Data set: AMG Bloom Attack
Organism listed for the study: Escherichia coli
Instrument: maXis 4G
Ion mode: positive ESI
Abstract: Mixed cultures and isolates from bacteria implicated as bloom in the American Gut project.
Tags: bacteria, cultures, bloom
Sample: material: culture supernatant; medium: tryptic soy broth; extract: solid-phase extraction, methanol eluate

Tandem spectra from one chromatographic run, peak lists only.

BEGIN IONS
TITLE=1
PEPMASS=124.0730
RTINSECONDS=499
124.073 100
83.049 2
END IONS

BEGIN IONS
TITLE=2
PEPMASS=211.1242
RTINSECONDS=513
211.126 100
86.087 22
183.134 11
98.051 8
123.079 8
138.114 7
110.086 6
125.057 6
168.056 6
100.068 5
166.107 5
END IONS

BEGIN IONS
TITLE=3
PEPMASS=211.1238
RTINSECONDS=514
211.123 100
183.130 14
168.061 10
138.118 9
209.097 7
169.067 6
86.087 5
126.115 5
END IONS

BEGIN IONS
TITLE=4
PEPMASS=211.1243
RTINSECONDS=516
211.123 100
86.087 20
154.060 10
183.141 8
150.044 6
135.106 5
136.063 5
168.060 5
151.064 5
98.050 4
END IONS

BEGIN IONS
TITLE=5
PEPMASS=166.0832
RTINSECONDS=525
166.085 100
124.075 57
120.069 25
126.046 10
147.121 9
139.077 8
118.951 8
121.056 8
125.071 8
83.058 7
121.076 7
84.036 6
141.963 5
END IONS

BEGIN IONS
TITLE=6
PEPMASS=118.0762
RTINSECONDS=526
118.077 100
76.924 6
94.935 4
END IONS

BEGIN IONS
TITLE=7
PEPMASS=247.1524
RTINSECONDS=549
124.079 100
247.155 18
162.901 11
136.037 9
148.083 8
125.088 8
156.941 8
146.028 7
206.130 7
218.084 7
121.079 7
189.104 6
223.852 5
END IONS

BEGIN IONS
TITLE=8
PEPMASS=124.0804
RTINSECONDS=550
124.080 100
83.058 4
106.062 1
83.081 1
END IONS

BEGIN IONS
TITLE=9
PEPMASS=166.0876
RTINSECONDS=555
120.076 100
124.079 87
166.088 70
148.070 18
108.060 14
84.041 14
103.052 12
149.064 12
126.087 10
121.075 8
80.941 7
109.070 7
102.054 6
END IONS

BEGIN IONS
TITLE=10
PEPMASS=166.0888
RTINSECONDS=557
166.090 100
120.076 57
124.080 24
83.055 16
125.065 12
131.040 9
148.072 7
107.955 5
END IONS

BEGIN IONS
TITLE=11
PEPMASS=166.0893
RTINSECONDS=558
166.088 100
124.081 64
108.074 13
121.077 9
84.034 8
120.046 8
125.066 7
139.103 7
109.057 6
120.075 5
106.031 5
END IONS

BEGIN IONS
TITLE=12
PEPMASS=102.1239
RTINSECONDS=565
102.123 100
101.068 15
101.103 6
102.102 5
END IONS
